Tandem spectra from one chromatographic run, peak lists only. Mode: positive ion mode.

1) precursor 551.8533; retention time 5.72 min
1. 543.8430|38
2. 543.3422|45
3. 529.3435|26
4. 441.3412|33
5. 326.2080|23
6. 264.1349|38
7. 247.1119|24
8. 185.1643|22
9. 184.2055|66
10. 181.0977|24
11. 170.1924|22
12. 169.1024|26
13. 160.0953|38
14. 159.0918|97
15. 158.0792|23
16. 144.0779|28
17. 137.0813|47
18. 136.0764|100
19. 132.0830|23
20. 130.0652|62
21. 129.1035|65
22. 106.0498|22

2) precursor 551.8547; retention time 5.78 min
1. 543.8414|31
2. 543.3389|32
3. 529.8405|17
4. 529.3405|15
5. 296.2239|12
6. 286.1550|14
7. 277.1586|11
8. 264.1352|12
9. 259.1622|12
10. 258.1582|17
11. 249.1607|15
12. 247.1121|12
13. 184.2049|57
14. 181.0930|11
15. 170.0610|19
16. 159.0928|100
17. 136.0766|54
18. 132.0803|13
19. 131.0710|14
20. 130.0649|21
21. 129.1025|57
22. 86.0995|13

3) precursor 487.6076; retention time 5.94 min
1. 417.7842|48
2. 338.2125|47
3. 329.1844|60
4. 323.2044|51
5. 310.1838|62
6. 294.1532|52
7. 274.1157|60
8. 268.1386|48
9. 249.1133|56
10. 229.1177|100
11. 201.1246|48
12. 170.1548|47
13. 160.0981|47
14. 159.0940|76
15. 154.0875|75
16. 143.0046|76
17. 130.0678|65
18. 124.9931|62
19. 119.0836|59
20. 107.0901|48
21. 101.0697|67
22. 68.0216|52

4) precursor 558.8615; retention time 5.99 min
1. 550.8458|42
2. 550.3489|62
3. 487.3095|28
4. 480.3180|27
5. 457.3134|26
6. 442.2464|28
7. 378.2235|26
8. 360.1850|61
9. 301.0981|26
10. 263.1406|46
11. 258.1582|38
12. 249.1580|43
13. 247.1108|41
14. 198.2218|41
15. 185.1637|30
16. 181.0964|28
17. 159.0917|100
18. 136.0761|80
19. 132.0811|41
20. 130.0654|77
21. 129.1018|81
22. 101.0698|36

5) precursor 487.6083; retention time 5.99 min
1. 377.6759|36
2. 358.1548|45
3. 312.2375|43
4. 303.0798|41
5. 259.1693|32
6. 257.0891|31
7. 229.1203|51
8. 216.1462|31
9. 212.1659|53
10. 201.1248|35
11. 200.1380|42
12. 173.0999|39
13. 173.0595|33
14. 172.0986|45
15. 170.0939|54
16. 170.0576|48
17. 159.0918|100
18. 153.1332|31
19. 152.1975|32
20. 106.0532|30
21. 101.0709|46
22. 100.0910|31

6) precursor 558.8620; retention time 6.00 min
1. 550.8483|44
2. 541.8434|27
3. 479.8182|21
4. 360.1867|16
5. 339.1802|16
6. 280.1676|17
7. 264.1328|16
8. 263.1408|20
9. 258.1559|22
10. 249.1594|47
11. 247.1090|16
12. 241.1287|16
13. 240.1329|24
14. 198.2212|69
15. 197.1600|19
16. 170.0546|19
17. 159.0919|100
18. 136.0768|60
19. 132.0804|16
20. 130.0655|47
21. 129.1035|31
22. 86.0971|28

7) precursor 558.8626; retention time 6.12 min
1. 558.8547|11
2. 550.8495|13
3. 550.3481|24
4. 536.3503|14
5. 377.2145|10
6. 360.1867|14
7. 286.1522|14
8. 264.1377|12
9. 258.1600|25
10. 255.1421|9
11. 249.1578|12
12. 241.1336|11
13. 240.1350|10
14. 213.1415|11
15. 198.2213|31
16. 188.0685|10
17. 170.0591|14
18. 160.0952|13
19. 159.0916|100
20. 136.0751|41
21. 130.0653|39
22. 129.1023|35

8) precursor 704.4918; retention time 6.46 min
1. 704.4912|100
2. 677.6782|4
3. 620.3815|4
4. 614.7648|3
5. 594.0402|3
6. 577.8157|4
7. 563.1971|4
8. 551.2693|4
9. 528.2399|5
10. 515.2422|5
11. 499.3252|4
12. 437.1945|7
13. 430.2525|4
14. 410.7129|4
15. 393.7348|4
16. 385.1519|4
17. 385.0622|4
18. 377.2116|4
19. 333.1975|3
20. 301.8735|4
21. 195.1140|3
22. 95.0938|4

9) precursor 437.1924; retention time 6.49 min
1. 437.1972|100
2. 374.1907|26
3. 353.1790|28
4. 333.2486|21
5. 313.1987|25
6. 303.1042|24
7. 287.9265|22
8. 280.2177|23
9. 279.1273|24
10. 251.1206|24
11. 219.1228|23
12. 213.1119|30
13. 191.1746|21
14. 186.1129|22
15. 185.0109|22
16. 173.0962|21
17. 140.0748|24
18. 136.9283|28
19. 136.0597|21
20. 130.0879|21
21. 130.0662|24
22. 82.0286|22

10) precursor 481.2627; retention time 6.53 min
1. 481.2619|100
2. 383.2542|6
3. 358.0572|6
4. 356.1527|6
5. 345.1426|5
6. 301.9424|6
7. 299.1630|5
8. 294.1014|5
9. 285.0874|6
10. 266.1523|5
11. 254.0967|8
12. 220.9391|5
13. 214.1113|6
14. 212.0916|5
15. 202.0805|6
16. 186.1156|5
17. 178.0080|6
18. 172.0960|14
19. 130.0684|5
20. 125.0755|8
21. 115.0945|5
22. 101.0679|6

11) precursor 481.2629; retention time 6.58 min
1. 481.2628|100
2. 444.7795|7
3. 437.7852|7
4. 364.8750|7
5. 346.7362|7
6. 325.1197|7
7. 318.1184|7
8. 315.1190|7
9. 271.0894|7
10. 257.0745|6
11. 254.0977|13
12. 249.1062|7
13. 243.1307|8
14. 226.9509|7
15. 222.8876|8
16. 212.1660|8
17. 211.1433|8
18. 201.1407|7
19. 186.1673|7
20. 174.1046|6
21. 172.0955|16
22. 141.0953|7

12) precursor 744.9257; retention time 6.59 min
1. 744.9169|47
2. 692.8914|21
3. 677.3746|16
4. 661.3922|19
5. 660.3938|45
6. 643.3808|19
7. 555.3455|16
8. 538.3262|23
9. 342.1996|56
10. 312.2260|19
11. 294.2200|18
12. 259.8068|18
13. 243.1324|21
14. 219.1357|19
15. 213.1663|17
16. 212.1630|100
17. 186.1695|26
18. 184.1738|19
19. 154.1041|16
20. 130.0657|17
21. 101.0690|36
22. 86.0981|25

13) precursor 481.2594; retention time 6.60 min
1. 481.2607|100
2. 455.8310|9
3. 347.1658|8
4. 325.9160|8
5. 318.1682|8
6. 313.1954|8
7. 254.1035|15
8. 249.1653|10
9. 235.0788|8
10. 228.1474|8
11. 212.0898|8
12. 204.1231|8
13. 203.0227|9
14. 194.0784|14
15. 183.1501|8
16. 182.0890|8
17. 172.0987|34
18. 171.1092|10
19. 130.0852|13
20. 127.0418|10
21. 96.0538|9
22. 86.0981|11

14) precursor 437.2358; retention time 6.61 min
1. 437.2338|100
2. 420.2589|7
3. 377.2194|11
4. 349.2245|7
5. 300.1251|8
6. 287.1885|8
7. 265.2121|8
8. 264.1230|9
9. 246.1123|7
10. 243.1339|7
11. 241.0956|8
12. 236.0633|11
13. 211.1451|13
14. 206.1360|7
15. 196.9705|8
16. 184.0659|8
17. 167.0770|7
18. 164.0308|10
19. 158.0801|7
20. 140.0654|9
21. 130.0914|9
22. 81.0683|7

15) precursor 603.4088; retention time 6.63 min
1. 603.4072|100
2. 601.2420|5
3. 585.2745|4
4. 513.8701|5
5. 440.1842|4
6. 415.4965|4
7. 370.2065|5
8. 370.1567|5
9. 314.2058|5
10. 310.2754|5
11. 268.1120|4
12. 266.9424|5
13. 257.1574|5
14. 254.0968|5
15. 226.0415|5
16. 217.1324|4
17. 199.1104|5
18. 178.9961|5
19. 172.0954|9
20. 171.1040|5
21. 169.1439|4
22. 138.1312|5

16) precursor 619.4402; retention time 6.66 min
1. 619.4391|100
2. 559.0180|5
3. 558.0168|16
4. 541.0044|10
5. 540.0089|62
6. 477.9896|26
7. 475.9944|12
8. 457.9818|5
9. 455.9861|22
10. 415.9721|11
11. 413.9771|13
12. 395.9619|5
13. 393.9686|21
14. 354.9442|7
15. 353.9565|6
16. 351.9591|10
17. 331.9506|6
18. 329.9553|5
19. 292.9473|5
20. 289.9442|7
21. 287.9518|8
22. 269.9349|5

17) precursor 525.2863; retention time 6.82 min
1. 525.2885|100
2. 523.2675|9
3. 419.1142|8
4. 393.1549|7
5. 367.7471|8
6. 356.1339|7
7. 346.6620|8
8. 341.4227|8
9. 336.1869|7
10. 328.1048|11
11. 302.1497|9
12. 289.0676|8
13. 256.2304|8
14. 227.1185|7
15. 194.0851|7
16. 172.0968|13
17. 169.1306|11
18. 164.9255|9
19. 160.0152|7
20. 156.1067|7
21. 101.0706|8
22. 87.0413|7

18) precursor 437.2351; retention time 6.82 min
1. 437.2341|100
2. 435.3172|45
3. 434.9820|7
4. 385.2101|7
5. 380.3062|7
6. 373.3336|7
7. 326.2100|8
8. 326.1310|7
9. 227.1394|8
10. 212.0900|9
11. 211.1489|8
12. 209.0484|7
13. 194.0353|7
14. 190.1343|7
15. 185.1081|7
16. 172.0986|8
17. 163.0824|7
18. 161.0040|7
19. 125.0999|9
20. 108.0530|8
21. 97.1027|8
22. 84.0464|7

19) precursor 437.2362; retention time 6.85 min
1. 437.2372|100
2. 435.3191|40
3. 380.3160|8
4. 379.1288|9
5. 363.6609|8
6. 329.1247|8
7. 315.1930|13
8. 271.1384|7
9. 266.9325|8
10. 256.0523|8
11. 249.0585|9
12. 241.0862|7
13. 230.9692|8
14. 213.1161|12
15. 211.1721|8
16. 211.1427|7
17. 202.0014|8
18. 185.0920|7
19. 172.0960|8
20. 158.1100|7
21. 158.0825|8
22. 154.0719|9

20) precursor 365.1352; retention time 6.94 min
1. 365.1324|100
2. 347.1720|22
3. 332.2296|18
4. 325.2091|17
5. 323.1262|16
6. 270.1410|15
7. 229.1301|19
8. 213.0567|17
9. 205.1580|15
10. 197.0750|17
11. 183.0397|15
12. 170.1095|17
13. 163.0038|18
14. 158.9659|16
15. 154.0694|15
16. 135.0437|18
17. 121.0993|18
18. 109.0720|16
19. 105.0010|48
20. 104.0552|15
21. 95.0860|16
22. 87.0468|19

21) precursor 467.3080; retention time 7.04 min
1. 467.3068|100
2. 423.1839|13
3. 410.2227|14
4. 406.2450|12
5. 390.2496|13
6. 337.2081|12
7. 309.1800|13
8. 308.8795|13
9. 279.0108|12
10. 255.8549|13
11. 249.1461|15
12. 249.1085|12
13. 242.9507|13
14. 239.1024|12
15. 228.0600|14
16. 196.0701|13
17. 173.0871|16
18. 172.0939|39
19. 141.9630|15
20. 130.0661|12
21. 126.9386|15
22. 125.0976|14

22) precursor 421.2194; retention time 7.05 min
1. 421.2191|100
2. 419.1775|6
3. 395.2783|5
4. 349.1921|5
5. 345.1499|5
6. 343.1107|4
7. 341.1953|5
8. 331.2168|5
9. 330.1748|4
10. 321.1532|5
11. 296.0272|4
12. 259.3133|4
13. 241.8738|5
14. 225.0561|7
15. 212.0916|5
16. 161.1336|5
17. 149.0235|6
18. 143.0689|4
19. 135.1199|5
20. 119.0887|5
21. 101.9511|4
22. 84.0446|5

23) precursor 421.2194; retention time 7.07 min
1. 421.2175|100
2. 411.2605|10
3. 378.0494|11
4. 377.2329|11
5. 364.1763|10
6. 351.2079|11
7. 331.2172|10
8. 328.0687|11
9. 279.1902|10
10. 269.0508|12
11. 222.9854|11
12. 216.0673|11
13. 212.9696|10
14. 210.9755|11
15. 206.1214|11
16. 194.9195|11
17. 172.0959|11
18. 151.0031|12
19. 137.0934|12
20. 126.9632|11
21. 113.0077|13
22. 111.9767|12

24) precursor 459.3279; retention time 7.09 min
1. 459.3265|100
2. 440.8429|7
3. 405.2240|9
4. 404.4801|7
5. 403.1595|8
6. 399.2083|7
7. 398.4898|9
8. 391.1826|10
9. 380.1722|8
10. 314.2054|7
11. 277.1083|14
12. 267.1077|7
13. 252.1452|8
14. 248.9077|8
15. 219.1079|8
16. 190.1096|8
17. 172.0933|14
18. 170.0783|8
19. 158.0824|13
20. 132.0802|8
21. 113.0838|11
22. 87.0431|8

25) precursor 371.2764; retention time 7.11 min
1. 371.2758|100
2. 369.1820|9
3. 368.9490|10
4. 313.2071|9
5. 306.1885|9
6. 303.3395|9
7. 295.2036|8
8. 295.1011|9
9. 257.0712|8
10. 250.0099|8
11. 248.0869|10
12. 211.1143|9
13. 196.0842|9
14. 171.1183|9
15. 171.1026|9
16. 162.0585|8
17. 156.1788|8
18. 147.1142|10
19. 130.0549|9
20. 93.0770|13
21. 91.0552|9
22. 83.0852|9

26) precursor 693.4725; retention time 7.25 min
1. 693.4749|100
2. 649.2974|12
3. 609.2905|11
4. 554.1987|10
5. 473.6560|13
6. 468.2466|11
7. 467.2013|14
8. 454.2274|13
9. 413.2541|14
10. 397.7479|12
11. 386.2327|10
12. 348.0398|11
13. 329.2108|10
14. 312.9944|11
15. 311.0771|11
16. 301.1459|19
17. 243.0869|11
18. 222.1527|10
19. 142.9499|11
20. 112.9189|11
21. 101.0997|12
22. 64.0118|11

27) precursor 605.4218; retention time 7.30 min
1. 605.4214|100
2. 582.3295|13
3. 510.0867|15
4. 437.6816|14
5. 369.1663|13
6. 347.2046|13
7. 327.2985|14
8. 327.2243|45
9. 325.1743|14
10. 302.1771|12
11. 302.1402|23
12. 301.7661|14
13. 301.1424|21
14. 269.1133|13
15. 244.0382|15
16. 231.0736|12
17. 194.9250|12
18. 186.1155|17
19. 171.1402|13
20. 133.0827|12
21. 105.0715|14
22. 90.9774|15

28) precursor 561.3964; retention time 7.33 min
1. 561.3965|100
2. 489.2311|7
3. 425.2160|7
4. 360.2007|11
5. 350.2761|7
6. 337.1559|8
7. 333.2434|17
8. 322.9760|8
9. 313.1071|8
10. 307.0656|8
11. 255.0766|8
12. 244.9346|8
13. 233.1191|13
14. 230.9087|9
15. 216.8687|8
16. 198.2249|8
17. 172.1116|8
18. 164.9164|9
19. 163.0875|8
20. 134.9143|8
21. 130.0934|11
22. 63.0564|9

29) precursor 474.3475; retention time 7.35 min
1. 474.3479|100
2. 356.1263|13
3. 307.2712|13
4. 305.1549|17
5. 293.1702|15
6. 255.2100|13
7. 240.0991|12
8. 234.1521|15
9. 210.1622|13
10. 177.1180|12
11. 173.0962|13
12. 172.0986|21
13. 159.0286|12
14. 157.0665|12
15. 155.1248|13
16. 149.0577|12
17. 133.0850|13
18. 128.0699|12
19. 116.0775|13
20. 111.0510|12
21. 93.9535|12
22. 87.0450|15

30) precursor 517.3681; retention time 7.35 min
1. 517.3686|100
2. 515.2314|7
3. 500.4937|8
4. 479.0622|6
5. 457.0536|7
6. 450.1234|7
7. 434.2361|9
8. 417.6627|9
9. 373.1339|6
10. 371.2625|7
11. 365.1634|6
12. 327.1945|7
13. 240.0853|12
14. 238.1169|7
15. 235.1417|8
16. 215.1450|7
17. 213.0828|7
18. 173.0970|7
19. 172.1002|12
20. 153.0890|7
21. 116.0690|7
22. 105.0654|8

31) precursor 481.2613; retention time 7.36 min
1. 481.2625|100
2. 407.2354|6
3. 383.8225|7
4. 375.2372|7
5. 360.8044|8
6. 360.1402|6
7. 347.0396|7
8. 345.2381|16
9. 308.1708|8
10. 264.1241|6
11. 262.9720|6
12. 212.2508|7
13. 210.0815|7
14. 209.0944|6
15. 205.0271|6
16. 193.1088|7
17. 186.1145|6
18. 176.1142|7
19. 172.0971|11
20. 110.0687|6
21. 87.0450|7
22. 45.9242|8

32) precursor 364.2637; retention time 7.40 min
1. 364.2617|5
2. 346.0367|4
3. 333.2157|4
4. 309.1765|4
5. 240.1441|6
6. 221.1991|4
7. 208.0351|4
8. 198.0865|5
9. 195.1055|4
10. 188.9821|4
11. 184.0306|4
12. 177.0492|4
13. 174.0940|4
14. 173.0779|23
15. 172.0756|100
16. 159.0160|4
17. 153.0717|5
18. 144.0825|10
19. 136.0805|4
20. 119.0496|5
21. 95.0511|4
22. 83.8970|4

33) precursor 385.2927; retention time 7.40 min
1. 385.2903|100
2. 383.3078|7
3. 383.2130|14
4. 333.1613|8
5. 319.0371|6
6. 317.0590|7
7. 274.0329|7
8. 273.0893|8
9. 231.9641|7
10. 227.1004|6
11. 222.1195|7
12. 208.1355|6
13. 195.1444|8
14. 172.9497|6
15. 158.0799|6
16. 155.0876|8
17. 153.1283|7
18. 130.0662|11
19. 113.0838|6
20. 109.0948|7
21. 87.0450|7
22. 82.9475|7

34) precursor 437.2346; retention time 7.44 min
1. 437.2349|100
2. 400.2814|7
3. 368.1589|6
4. 345.2390|6
5. 337.1768|7
6. 337.1278|6
7. 305.1771|7
8. 266.8999|7
9. 261.0363|7
10. 251.0417|7
11. 246.1681|6
12. 214.0646|6
13. 195.1083|7
14. 189.1652|7
15. 184.1600|7
16. 174.9974|7
17. 164.9331|6
18. 156.0396|6
19. 153.0201|11
20. 141.0149|7
21. 123.0782|6
22. 120.9987|9

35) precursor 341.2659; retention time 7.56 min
1. 341.2646|100
2. 319.2394|11
3. 308.2649|11
4. 295.2580|9
5. 291.1837|10
6. 280.1875|11
7. 250.1700|10
8. 205.0099|11
9. 195.1138|11
10. 189.0203|11
11. 176.0033|9
12. 172.1011|14
13. 158.0824|10
14. 154.9910|10
15. 152.9733|10
16. 130.0641|9
17. 128.0496|10
18. 107.0860|11
19. 106.0661|14
20. 105.0328|9
21. 95.0840|10
22. 86.0685|11

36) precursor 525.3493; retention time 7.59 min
1. 525.3482|100
2. 499.2935|3
3. 447.3567|3
4. 411.2322|3
5. 333.7783|3
6. 329.2179|2
7. 327.8130|3
8. 320.2346|3
9. 280.9599|3
10. 256.1730|3
11. 254.1201|4
12. 240.2996|3
13. 239.8868|2
14. 203.1244|3
15. 194.1044|2
16. 172.0975|4
17. 169.1350|3
18. 159.1714|2
19. 120.9724|2
20. 118.9758|3
21. 101.0938|3
22. 94.0691|3

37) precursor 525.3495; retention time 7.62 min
1. 525.3474|100
2. 509.1398|4
3. 447.2924|9
4. 387.2341|7
5. 376.1732|4
6. 368.7959|5
7. 353.0567|6
8. 344.0942|4
9. 327.2313|5
10. 297.2354|6
11. 273.1672|4
12. 263.1169|4
13. 254.0985|8
14. 249.1455|4
15. 201.1207|4
16. 189.0448|4
17. 186.1208|5
18. 177.1258|4
19. 160.9746|4
20. 151.0934|5
21. 148.0376|5
22. 137.0863|4

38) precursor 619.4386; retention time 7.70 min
1. 619.4376|45
2. 558.0133|36
3. 540.0046|100
4. 478.9893|10
5. 477.9893|31
6. 475.9933|21
7. 457.9843|11
8. 455.9883|10
9. 415.9720|12
10. 413.9767|14
11. 395.9668|8
12. 393.9708|18
13. 351.9579|8
14. 333.9471|8
15. 331.9530|10
16. 309.9508|12
17. 291.9422|9
18. 290.9342|9
19. 274.9352|8
20. 269.9407|15
21. 248.9769|8
22. 227.9849|9

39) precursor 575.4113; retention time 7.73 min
1. 575.4129|100
2. 513.4998|6
3. 452.0186|5
4. 443.2248|5
5. 427.2841|5
6. 404.2032|6
7. 386.2678|5
8. 377.0180|5
9. 371.1588|6
10. 347.2571|6
11. 327.1402|5
12. 295.1691|5
13. 213.1280|6
14. 201.0614|5
15. 197.1343|5
16. 172.0940|8
17. 140.8755|5
18. 134.0291|6
19. 120.0929|5
20. 113.0668|5
21. 102.8904|5
22. 98.0963|6

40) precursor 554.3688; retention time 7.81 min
1. 554.3714|100
2. 505.8941|3
3. 449.2934|3
4. 438.1681|3
5. 389.2598|3
6. 347.2621|3
7. 308.1464|5
8. 305.2191|2
9. 301.1432|3
10. 249.0837|2
11. 246.1372|3
12. 214.1230|2
13. 212.1410|3
14. 189.1289|3
15. 184.8873|3
16. 182.8973|3
17. 175.0660|3
18. 150.0948|3
19. 121.1038|4
20. 109.0991|3
21. 90.9813|3
22. 87.0525|4

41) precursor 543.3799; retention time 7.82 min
1. 540.2729|23
2. 505.3321|48
3. 504.3303|16
4. 503.3178|23
5. 448.2927|35
6. 447.2918|100
7. 421.7680|14
8. 390.2574|33
9. 389.3414|14
10. 389.2519|53
11. 372.2396|14
12. 371.2403|32
13. 343.2227|13
14. 339.2557|14
15. 332.2086|16
16. 331.2060|34
17. 319.2646|16
18. 313.1969|27
19. 273.1609|15
20. 120.0865|14
21. 117.0908|37
22. 87.0478|24

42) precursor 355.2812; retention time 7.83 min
1. 355.2809|100
2. 313.2141|10
3. 286.9796|9
4. 257.2339|8
5. 238.9921|9
6. 226.0492|9
7. 218.8846|9
8. 211.0913|9
9. 206.1045|9
10. 196.8700|9
11. 183.1016|9
12. 179.1451|11
13. 167.1257|11
14. 165.0941|17
15. 162.9074|10
16. 153.0547|9
17. 147.0142|8
18. 135.0415|8
19. 125.9931|12
20. 124.0860|8
21. 85.0664|9
22. 79.0054|12

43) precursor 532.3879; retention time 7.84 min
1. 532.3866|100
2. 491.3222|30
3. 399.1968|31
4. 370.0458|30
5. 368.9530|33
6. 359.2120|32
7. 346.2589|29
8. 329.2655|34
9. 254.1012|76
10. 249.1496|32
11. 232.0400|30
12. 185.0056|31
13. 172.0986|46
14. 158.0862|30
15. 140.0450|38
16. 121.0994|29
17. 116.0715|33
18. 115.0787|38
19. 113.9416|29
20. 101.0559|32
21. 99.0791|79
22. 90.9775|30

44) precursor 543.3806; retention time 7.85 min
1. 506.3298|18
2. 505.3398|79
3. 504.3325|17
4. 487.3315|17
5. 448.2945|33
6. 447.2923|100
7. 430.2789|21
8. 429.2797|18
9. 390.2552|21
10. 389.2515|77
11. 331.2101|52
12. 313.1985|21
13. 305.2418|21
14. 255.1505|24
15. 197.1109|17
16. 186.1115|28
17. 175.1360|18
18. 158.9711|17
19. 117.0916|27
20. 115.0732|19
21. 99.0774|16
22. 87.0464|29

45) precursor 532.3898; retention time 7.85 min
1. 532.3857|100
2. 489.2636|40
3. 484.7791|29
4. 347.0176|26
5. 339.1422|27
6. 331.2487|29
7. 282.0645|27
8. 277.2145|38
9. 254.1021|40
10. 233.1738|32
11. 194.0881|30
12. 183.1608|26
13. 172.0957|51
14. 166.1302|29
15. 158.1226|27
16. 144.0670|28
17. 140.0465|26
18. 117.0915|26
19. 101.0609|29
20. 97.0656|49
21. 87.0455|31
22. 79.0655|31

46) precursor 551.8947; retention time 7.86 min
1. 522.5809|48
2. 519.1376|42
3. 481.2586|45
4. 454.2535|41
5. 448.3921|41
6. 447.2937|47
7. 387.2316|47
8. 375.2144|42
9. 313.1985|87
10. 312.8261|41
11. 308.1463|40
12. 301.1453|47
13. 293.1615|40
14. 241.1295|39
15. 184.8903|76
16. 148.0814|39
17. 147.0720|44
18. 130.0640|53
19. 117.0913|100
20. 81.0719|59
21. 79.0690|41
22. 45.0261|40

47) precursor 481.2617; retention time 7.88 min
1. 481.2628|100
2. 479.2530|10
3. 456.8122|8
4. 454.9150|8
5. 439.0134|7
6. 369.8011|8
7. 352.1729|7
8. 343.2312|7
9. 340.1609|8
10. 320.3313|8
11. 288.8282|7
12. 276.1005|8
13. 272.1577|8
14. 236.1260|10
15. 211.0250|8
16. 198.0433|7
17. 185.8827|9
18. 172.0975|21
19. 154.9740|7
20. 148.9817|8
21. 97.0676|9
22. 90.9776|9

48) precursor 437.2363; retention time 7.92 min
1. 437.2346|100
2. 332.0671|6
3. 328.1377|7
4. 327.9973|9
5. 327.2309|6
6. 309.1247|6
7. 307.1433|6
8. 283.0602|6
9. 224.0556|6
10. 218.0856|6
11. 211.1434|8
12. 196.9874|6
13. 184.8913|8
14. 183.1443|6
15. 181.0579|7
16. 172.0969|14
17. 166.0893|8
18. 157.0223|7
19. 155.0854|6
20. 109.1012|7
21. 107.0513|9
22. 86.0963|9

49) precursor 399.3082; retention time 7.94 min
1. 399.3088|100
2. 381.3930|9
3. 373.9183|10
4. 329.1756|9
5. 309.9710|8
6. 287.2156|10
7. 286.8385|9
8. 283.2632|9
9. 278.1886|10
10. 273.1555|11
11. 269.9323|9
12. 269.1002|9
13. 255.8745|10
14. 245.0502|13
15. 205.1042|8
16. 201.9960|9
17. 176.0235|11
18. 164.0004|15
19. 138.0706|9
20. 133.9788|10
21. 128.9715|12
22. 90.0377|9

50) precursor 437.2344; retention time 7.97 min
1. 437.2360|100
2. 391.2777|12
3. 325.2039|6
4. 309.1142|6
5. 297.1333|8
6. 274.1321|8
7. 267.9828|6
8. 254.0990|9
9. 249.1121|6
10. 241.1173|7
11. 225.1310|6
12. 196.0705|8
13. 195.0837|6
14. 187.0037|6
15. 185.9017|8
16. 184.8884|8
17. 177.0125|6
18. 172.0936|9
19. 166.1277|6
20. 164.9181|7
21. 156.0076|7
22. 116.0691|7

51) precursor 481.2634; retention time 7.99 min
1. 481.2611|100
2. 479.2528|4
3. 408.9585|4
4. 355.2419|5
5. 344.2239|5
6. 325.0517|5
7. 301.1349|4
8. 300.1320|5
9. 243.0192|4
10. 225.0414|5
11. 224.0257|5
12. 223.1103|4
13. 214.1027|6
14. 199.0992|5
15. 196.0955|5
16. 193.0841|4
17. 179.0865|5
18. 173.0597|5
19. 172.0969|14
20. 168.0702|5
21. 151.0912|5
22. 135.0646|5

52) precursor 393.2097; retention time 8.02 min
1. 393.2112|100
2. 373.9644|9
3. 361.2846|9
4. 359.3602|9
5. 355.2286|10
6. 349.2357|13
7. 303.1772|10
8. 285.1721|8
9. 279.1442|10
10. 273.8820|9
11. 267.1764|9
12. 210.0905|8
13. 189.0917|9
14. 184.8884|8
15. 182.0408|10
16. 181.0659|8
17. 174.0838|9
18. 172.0884|9
19. 166.0790|11
20. 155.0384|9
21. 150.9789|9
22. 129.0844|8

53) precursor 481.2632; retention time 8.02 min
1. 481.2624|100
2. 408.1631|5
3. 385.1717|5
4. 369.2206|6
5. 363.2596|6
6. 347.1734|5
7. 307.1880|5
8. 300.1218|6
9. 286.9495|5
10. 254.0997|6
11. 252.0867|5
12. 249.9882|5
13. 238.1172|5
14. 218.9818|5
15. 215.1453|8
16. 193.0594|6
17. 187.0091|5
18. 184.8885|9
19. 164.9385|5
20. 155.0705|7
21. 126.0512|6
22. 109.1054|8

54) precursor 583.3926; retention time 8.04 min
1. 583.3919|100
2. 567.3474|6
3. 563.3741|6
4. 450.3479|5
5. 445.2875|6
6. 389.2537|8
7. 375.1341|5
8. 367.2221|5
9. 354.7293|5
10. 293.1687|11
11. 273.1773|5
12. 268.1295|5
13. 250.9101|5
14. 209.0805|5
15. 199.1949|6
16. 192.9960|6
17. 184.8902|5
18. 180.1070|5
19. 174.9452|5
20. 158.9612|9
21. 136.0785|5
22. 87.0452|6

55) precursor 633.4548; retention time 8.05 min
1. 633.4554|100
2. 604.3760|5
3. 391.1887|14
4. 389.1693|4
5. 385.2071|4
6. 369.2113|7
7. 359.2512|5
8. 346.1337|4
9. 343.2205|4
10. 329.1108|4
11. 315.7762|4
12. 307.1882|4
13. 305.2577|4
14. 299.2136|4
15. 246.0689|4
16. 235.1147|4
17. 191.0266|4
18. 158.9646|4
19. 140.0420|5
20. 113.0587|5
21. 112.8833|4
22. 110.0627|4

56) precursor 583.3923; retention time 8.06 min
1. 583.3935|100
2. 581.6932|2
3. 580.3453|4
4. 525.2926|2
5. 424.7866|2
6. 390.2563|3
7. 371.1062|2
8. 343.2181|2
9. 342.7653|3
10. 331.2133|3
11. 301.1365|2
12. 299.1619|2
13. 274.1783|2
14. 185.0950|2
15. 184.8868|3
16. 176.0670|2
17. 163.0700|2
18. 157.1247|2
19. 117.0908|2
20. 115.0734|2
21. 107.0493|2
22. 101.0960|3

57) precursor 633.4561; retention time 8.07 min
1. 633.4569|100
2. 605.9847|7
3. 592.8060|7
4. 575.8160|7
5. 569.3248|9
6. 566.2257|9
7. 513.3075|7
8. 482.2619|7
9. 425.7294|7
10. 376.2244|7
11. 376.1819|8
12. 358.2346|7
13. 320.8618|10
14. 305.2487|8
15. 294.8797|9
16. 232.9768|7
17. 205.1242|7
18. 184.8895|13
19. 164.9181|7
20. 140.0349|8
21. 130.0631|7
22. 114.0585|7

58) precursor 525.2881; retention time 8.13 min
1. 525.2892|100
2. 522.5905|8
3. 444.2435|8
4. 373.0079|8
5. 327.2274|10
6. 314.1674|10
7. 286.9900|10
8. 281.2972|9
9. 266.0989|9
10. 255.1025|8
11. 240.0906|10
12. 238.1142|9
13. 222.8816|8
14. 209.0862|9
15. 198.0742|9
16. 191.0265|8
17. 185.8882|9
18. 184.8899|12
19. 165.0049|9
20. 146.9155|8
21. 134.0930|8
22. 107.0883|12

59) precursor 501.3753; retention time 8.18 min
1. 501.3751|100
2. 499.3699|9
3. 437.2550|5
4. 385.0312|6
5. 347.7736|5
6. 339.1900|5
7. 337.1722|6
8. 297.2052|5
9. 285.1307|5
10. 270.3276|6
11. 257.0874|6
12. 240.9784|5
13. 220.0951|6
14. 211.0943|5
15. 211.0625|6
16. 193.0787|5
17. 184.8875|19
18. 175.0318|5
19. 167.1233|5
20. 162.8898|5
21. 158.9686|6
22. 137.0610|7

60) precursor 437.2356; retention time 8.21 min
1. 437.2349|100
2. 435.2566|9
3. 421.0459|7
4. 385.1873|8
5. 346.1408|10
6. 308.2271|7
7. 271.9150|8
8. 262.9499|9
9. 259.0897|7
10. 253.0745|9
11. 252.9038|8
12. 249.1497|7
13. 245.8904|8
14. 241.1975|7
15. 228.1414|8
16. 212.0803|7
17. 198.0769|7
18. 197.0439|8
19. 184.8898|8
20. 183.0345|7
21. 179.0441|8
22. 160.1613|9

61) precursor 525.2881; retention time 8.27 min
1. 525.2900|100
2. 523.3723|7
3. 523.3288|7
4. 523.2758|6
5. 436.1194|6
6. 351.9902|8
7. 341.1956|6
8. 335.2078|6
9. 331.2635|6
10. 305.8100|6
11. 302.1468|5
12. 300.9766|6
13. 291.1978|6
14. 283.2698|10
15. 265.1108|6
16. 253.8753|5
17. 249.1085|14
18. 184.8900|7
19. 174.0025|6
20. 148.0985|6
21. 130.0868|7
22. 70.0699|7

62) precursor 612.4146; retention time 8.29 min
1. 612.4152|100
2. 505.3309|3
3. 491.1468|3
4. 464.2435|3
5. 447.2971|4
6. 443.2974|3
7. 442.2923|3
8. 343.2183|3
9. 340.2077|3
10. 333.2133|3
11. 331.1960|5
12. 323.9529|3
13. 313.1572|3
14. 295.1496|3
15. 284.8161|3
16. 233.2623|3
17. 226.0419|4
18. 184.8896|3
19. 176.1330|3
20. 175.1357|3
21. 174.0997|3
22. 117.0887|4

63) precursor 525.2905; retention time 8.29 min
1. 525.2906|100
2. 523.3275|6
3. 523.2751|5
4. 460.8064|6
5. 418.7125|6
6. 416.6893|6
7. 387.0000|5
8. 385.1916|5
9. 384.7704|5
10. 359.2325|6
11. 262.2447|5
12. 260.9233|5
13. 254.1000|6
14. 249.1154|5
15. 249.0684|5
16. 240.0815|5
17. 238.1205|5
18. 185.8853|8
19. 184.8862|5
20. 173.0574|6
21. 172.0958|7
22. 142.0937|6

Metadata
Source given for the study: environmental samples
Instrument: maXis
Preparation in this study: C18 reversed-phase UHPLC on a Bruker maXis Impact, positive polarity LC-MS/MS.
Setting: cave
Material: bacterial isolate
Project: Cave Bacteria Metabolic Profiling
Keywords: Cave Bacteria
